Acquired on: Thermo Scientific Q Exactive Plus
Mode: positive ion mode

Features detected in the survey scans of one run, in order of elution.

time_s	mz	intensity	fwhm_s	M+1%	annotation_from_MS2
458	696.436	1.2e7	4	33
463	548.327	7.2e6	3	26
466	114.091	1.1e7	11	-
466	364.225	6.4e6	9	35
469	379.248	4.0e7	3	36
469	370.735	2.3e7	3	35
469	362.222	1.4e7	3	35
469	740.463	8.2e6	3	35
476	386.238	8.3e6	9	36
477	592.353	5.8e6	5	29
479	401.261	3.9e7	4	40
479	392.748	2.0e7	4	37
479	384.235	1.2e7	4	36
479	784.488	5.4e6	4	38
486	408.251	7.2e6	10	38
488	423.274	3.9e7	3	41
488	414.761	2.1e7	3	38
488	406.248	1.2e7	3	39
490	636.379	5.7e6	4	30
495	430.264	7.7e6	9	40
498	445.287	3.9e7	4	42
498	436.774	2.0e7	4	42
498	428.261	1.2e7	4	39
498	114.091	1.1e7	6	-
502	680.405	4.7e6	4	33
502	452.277	7.9e6	9	43
502	404.191	6.0e6	6	20
506	467.300	3.2e7	4	45
506	458.787	1.8e7	3	44
506	450.274	1.0e7	3	43
510	114.091	1.0e7	23	-
512	474.290	6.9e6	8	44
512	371.233	5.6e6	3	35
513	98.984	9.7e6	4	-
514	489.313	3.3e7	3	49
514	480.800	1.7e7	3	48
514	472.287	1.0e7	3	51
514	183.078	7.0e7	5	7
514	155.047	8.4e6	5	4
518	448.217	7.9e6	5	22
520	496.303	6.7e6	8	50
521	511.326	2.8e7	4	49
522	502.813	1.4e7	4	49
522	494.300	8.2e6	4	48
523	393.245	7.6e6	4	37
528	533.339	2.8e7	4	52
528	524.826	1.2e7	4	53
528	516.313	7.2e6	4	50
528	518.316	6.6e6	8	51
531	415.259	7.5e6	4	37
532	492.243	7.2e6	5	24
535	540.329	6.2e6	8	48
535	555.353	2.4e7	4	55
535	546.839	1.3e7	3	54
535	538.326	7.6e6	4	51
538	114.091	9.9e6	11	-
540	437.272	8.1e6	3	41
541	562.342	5.5e6	7	54
542	577.366	2.2e7	4	55
542	568.853	9.9e6	4	58
542	560.340	6.1e6	4	52
544	536.269	7.2e6	4	25
547	114.091	9.5e6	18	-
548	599.378	1.7e7	4	58
548	584.355	4.9e6	7	57
548	255.065	1.8e7	4	16
548	459.285	7.4e6	4	42
548	590.865	7.2e6	4	57
554	621.392	1.3e7	4	61
554	420.273	8.5e6	4	62
554	612.879	5.2e6	4	60
555	580.295	5.8e6	5	28
556	481.298	7.1e6	4	46
560	434.948	1.3e7	4	62
560	643.405	8.3e6	4	61
560	429.272	4.9e6	4	64
560	423.597	4.9e6	4	63
564	503.311	6.7e6	4	48
565	449.623	1.5e7	4	61
565	665.418	6.5e6	4	67
565	438.272	6.1e6	4	64
565	443.948	5.6e6	4	67
565	624.321	5.3e6	5	31
569	591.316	1.4e8	5	38
570	464.298	1.5e7	4	72
570	452.947	7.7e6	4	63
570	525.323	7.1e6	4	54
570	458.623	6.6e6	4	72
570	687.430	5.4e6	4	68
570	447.272	5.3e6	4	63
575	478.974	1.4e7	4	70
575	467.623	6.0e6	4	69
575	473.298	5.8e6	4	67
577	547.337	5.6e6	4	54
579	487.974	5.2e6	4	69
580	493.649	1.3e7	4	71
580	482.298	5.6e6	4	72
582	569.350	5.2e6	4	56
583	190.086	7.2e6	5	12
584	508.325	1.3e7	3	74
584	496.974	6.0e6	3	74
584	502.649	5.6e6	3	70
584	491.298	4.7e6	3	73
588	523.000	1.2e7	4	72
588	511.649	5.5e6	4	74
588	517.324	5.2e6	4	79
588	591.363	4.5e6	4	59
593	537.675	1.1e7	4	82
593	114.091	8.7e6	6	-
593	532.000	5.3e6	4	73
593	526.324	5.1e6	4	85
597	552.350	1.1e7	4	83
597	541.000	4.8e6	4	82
597	546.675	4.8e6	4	73
600	567.026	1.0e7	4	83
600	555.675	4.6e6	4	85
600	561.351	4.5e6	4	83
604	581.702	9.9e6	3	88
608	373.273	5.5e7	4	26
608	355.262	1.6e7	4	25	C24H35O2+
608	391.283	1.4e7	4	26
608	596.376	1.0e7	4	90
610	453.256	5.7e6	5	47
611	611.052	7.3e6	4	89
615	475.269	6.4e6	4	47
615	625.727	5.2e6	4	92
618	484.811	4.9e6	4	51
621	497.282	5.7e6	4	54
622	496.068	5.2e6	4	-
622	495.817	5.1e6	4	58
624	507.075	5.4e6	4	-
624	506.824	5.2e6	4	62
626	519.295	5.3e6	5	53
627	518.081	6.1e6	3	-
627	517.830	5.9e6	3	56
630	528.837	5.3e6	4	58
630	529.087	5.3e6	4	-
630	541.308	4.9e6	5	59
630	570.308	4.5e6	4	30	C29H48NO8S+
633	540.094	5.3e6	4	-
633	539.843	4.9e6	4	70
635	407.278	1.6e7	4	25
635	139.111	1.2e7	3	-	Isophorone, C9H14O [M+H]+
635	563.321	5.0e6	5	56
636	271.060	1.5e7	5	17
636	551.100	6.0e6	4	-
636	550.849	5.9e6	4	70
638	139.111	2.6e7	5	10
638	562.107	5.6e6	3	-
638	561.856	5.2e6	3	69
640	585.334	4.7e6	4	63
641	573.114	4.8e6	4	-
656	246.242	1.5e7	4	16	C14H32NO2+
667	373.273	2.1e8	4	26
667	817.580	1.4e8	3	54	C48H81O10+
667	355.262	1.3e8	4	25
667	391.283	6.3e7	4	26
667	426.320	2.8e7	5	27
667	799.570	1.1e7	3	49	C48H79O9+
667	834.607	5.2e6	4	62	C48H84NO10+
671	114.091	8.3e6	42	-
677	389.268	1.4e7	3	27	C24H37O4+
680	373.273	1.0e7	3	27
684	447.128	8.0e6	3	24
684	429.117	6.9e6	3	23	C22H21O9+
684	464.155	5.8e6	3	26
698	373.273	4.0e7	3	25
698	355.263	9.1e6	3	28
698	391.284	8.9e6	4	26
698	426.321	8.3e6	3	26	cholic acid, C24H40O5 [M+NH4]+
698	817.581	6.5e6	2	49	C48H81O10+
706	389.268	5.6e7	3	27
706	353.247	4.2e7	3	27	C24H33O2+
706	424.305	3.1e7	4	24
706	371.258	1.8e7	3	27
706	830.576	1.7e7	2	53
706	813.550	1.5e7	2	52	C48H77O10+
706	335.237	5.8e6	3	26	C24H31O+
709	407.279	2.2e7	3	26
713	318.300	4.8e6	2	-
714	228.196	8.6e6	6	12
718	274.273	2.0e9	4	17
718	343.295	4.5e7	3	22	Lauramidopropyl betaine, C19H38N2O3 [M+H]+
718	296.256	5.0e6	2	-
718	500.378	4.6e6	6	27
719	158.154	7.7e6	5	11	C9H20NO+
720	373.273	1.1e7	4	32
721	230.247	1.7e8	3	16
722	318.300	2.5e8	3	19
722	334.294	6.2e6	2	21	C18H40NO4+
723	290.268	7.6e7	3	17	C16H36NO3+
724	362.326	2.6e7	4	21
724	186.221	2.1e7	3	12	C12H28N+
724	406.352	4.5e6	2	23
726	113.963	5.8e6	9	-
726	403.320	5.4e6	3	29	C26H43O3+
726	456.367	4.6e6	3	30
728	272.258	1.9e7	3	17	C16H34NO2+
728	110.020	1.3e7	9	-
728	244.263	8.5e6	4	16	C15H34NO+
